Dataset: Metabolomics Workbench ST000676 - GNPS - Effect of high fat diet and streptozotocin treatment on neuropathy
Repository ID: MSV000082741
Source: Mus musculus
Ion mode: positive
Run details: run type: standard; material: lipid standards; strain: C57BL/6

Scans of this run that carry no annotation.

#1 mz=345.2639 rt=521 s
large (15-100%): 262.9799 285.1662 328.0815
small (0-15%): 155.0283 181.0138 229.1059 309.2424 327.2554 328.0090 328.2068

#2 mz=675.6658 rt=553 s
large (15-100%): 360.3523 640.6284
small (0-15%): 658.6377 675.6660

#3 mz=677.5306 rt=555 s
large (15-100%): 642.6339
small (0-15%): 360.3512 361.3546 362.3572 640.6251 641.6304 660.6453

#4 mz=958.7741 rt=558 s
large (15-100%): 301.1410 680.6209 958.7734

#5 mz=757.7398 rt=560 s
large (15-100%): 337.2382 338.2451 697.5887 757.7484
small (0-15%): 100.1108 552.5244 696.5759 697.6299 699.4803 755.1832

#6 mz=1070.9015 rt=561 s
large (15-100%): 413.2655 680.6208 1070.9011
small (0-15%): 663.4512 680.4796

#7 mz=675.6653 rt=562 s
large (15-100%): 640.6304 675.6639
small (0-15%): 360.3530 658.6427

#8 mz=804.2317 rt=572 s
large (15-100%): 281.0502 355.0709 371.1010 413.2662 414.2719 445.1202 499.6851 500.6920 611.8796 804.2397

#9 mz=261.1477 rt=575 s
large (15-100%): 98.9753 99.9796 159.0019 159.0340 201.0671 242.9695
small (0-15%): 139.9964

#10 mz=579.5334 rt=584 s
large (15-100%): 301.1408 579.5341

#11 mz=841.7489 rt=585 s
large (15-100%): 764.5051 776.5429 781.4913 841.7484
small (0-15%): 355.0706 371.1015 737.4003 737.4379 794.5371 794.5598

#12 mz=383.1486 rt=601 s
large (15-100%): 301.1403

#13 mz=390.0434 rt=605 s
large (15-100%): 149.0223 167.0312 271.9403 276.9011 294.9149 329.8978 329.9559 353.9358 355.0776 355.2913

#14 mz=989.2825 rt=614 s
large (15-100%): 355.0698 371.1014 445.1200 989.2841
small (0-15%): 266.9993 281.0523 341.0189 429.0899 503.1041 888.2450

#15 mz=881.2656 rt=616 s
large (15-100%): 881.2645
small (0-15%): 576.7839 576.8068 577.8049 578.8161 579.8192 580.8243 608.8540 609.8727 610.8702

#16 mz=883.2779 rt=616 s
large (15-100%): 578.8166 883.2795
small (0-15%): 577.7891 579.8238 580.8242 581.8295 610.8741 611.8857 612.8641 612.8901

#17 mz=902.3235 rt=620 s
large (15-100%): 597.8633 613.8916 902.3239
small (0-15%): 596.8553 598.8671 612.8849 614.8946

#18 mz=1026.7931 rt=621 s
large (15-100%): 355.0708 1026.7854
small (0-15%): 281.0489 341.0214 356.0766 371.0890 371.1042 429.0882 430.0854 445.1167

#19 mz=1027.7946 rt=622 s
large (15-100%): 1027.8009
small (0-15%): 281.0548 341.0123 355.0697 356.0699 371.1016 372.1021 373.1019 445.1094 446.1283

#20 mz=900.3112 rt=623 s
large (15-100%): 595.8510 596.8576 900.3091
small (0-15%): 594.8568 597.8624 598.8700 610.8743 611.8788 612.8858 613.8947

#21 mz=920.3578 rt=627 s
large (15-100%): 613.8906 614.8936 615.8964 920.3471
small (0-15%): 612.8855 616.9015 917.4073

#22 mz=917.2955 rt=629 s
large (15-100%): 611.8792 612.8842 613.8904 614.8961
small (0-15%): 610.8730 610.9308 914.4186

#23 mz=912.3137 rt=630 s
large (15-100%): 607.8533 608.8609 609.8661 610.8729 912.3131
small (0-15%): 606.8442 611.8804 612.8856 613.8895

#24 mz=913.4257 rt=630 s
large (15-100%): 608.8590 609.8655 610.8720 611.8783 612.8834 613.8938
small (0-15%): 607.8500 614.8986 910.4077

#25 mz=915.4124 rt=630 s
large (15-100%): 610.8724 611.8789 612.8849 613.8904
small (0-15%): 609.8663 614.8888 912.4119

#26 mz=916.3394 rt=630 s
large (15-100%): 611.8784 612.8855 613.8908 916.3375
small (0-15%): 610.8721 614.8942 913.4150

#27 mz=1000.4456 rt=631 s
large (15-100%): 918.2698 1000.4356
small (0-15%): 100.1106 100.1201 102.1258 103.0926 355.0744 915.2419 915.2942 940.4119

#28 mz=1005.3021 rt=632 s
large (15-100%): 923.3018 1005.2961
small (0-15%): 920.2582 920.2841 920.3676 923.4789 961.2916

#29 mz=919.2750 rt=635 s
large (15-100%): 613.8906 614.8928
small (0-15%): 612.8850 615.8969

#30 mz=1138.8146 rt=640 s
large (15-100%): 1138.8218
small (0-15%): 266.9993 281.0501 355.0719 356.0734 371.0989 372.1030 429.0930 445.1188 503.1086

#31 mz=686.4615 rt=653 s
large (15-100%): 149.0236 279.1574 391.2845
small (0-15%): 113.1314 167.0315 205.0860 261.1516 408.3079 430.0985 431.0864

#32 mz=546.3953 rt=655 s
large (15-100%): 177.1077 291.2322 403.2401 529.3582 529.3807
small (0-15%): 88.1161 102.1274 147.0841 247.2157

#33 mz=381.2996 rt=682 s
large (15-100%): 102.1284 103.1314
small (0-15%): 60.0836 149.0256

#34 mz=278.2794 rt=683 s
large (15-100%): 98.9763 149.0239 158.0121 205.0874
small (0-15%): 104.9897 121.0271 200.9741 218.0340 218.0683 243.1248

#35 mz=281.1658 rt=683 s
large (15-100%): 149.0241 150.0255 151.0282 207.0914 281.1657
small (0-15%): 121.0291 122.0315 123.0345 205.0854 206.0905

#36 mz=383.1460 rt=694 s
large (15-100%): 301.1405
small (0-15%): 383.1445

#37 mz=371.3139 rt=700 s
large (15-100%): 59.0622 111.0440 129.0541 166.9511 241.1805 259.1931 266.9819 268.9749 355.0606 371.3133

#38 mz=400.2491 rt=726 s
large (15-100%): 88.1121 339.9379 400.2469
small (0-15%): 74.0980 301.1443 311.3004 318.1204 341.0993 355.2184 383.2398
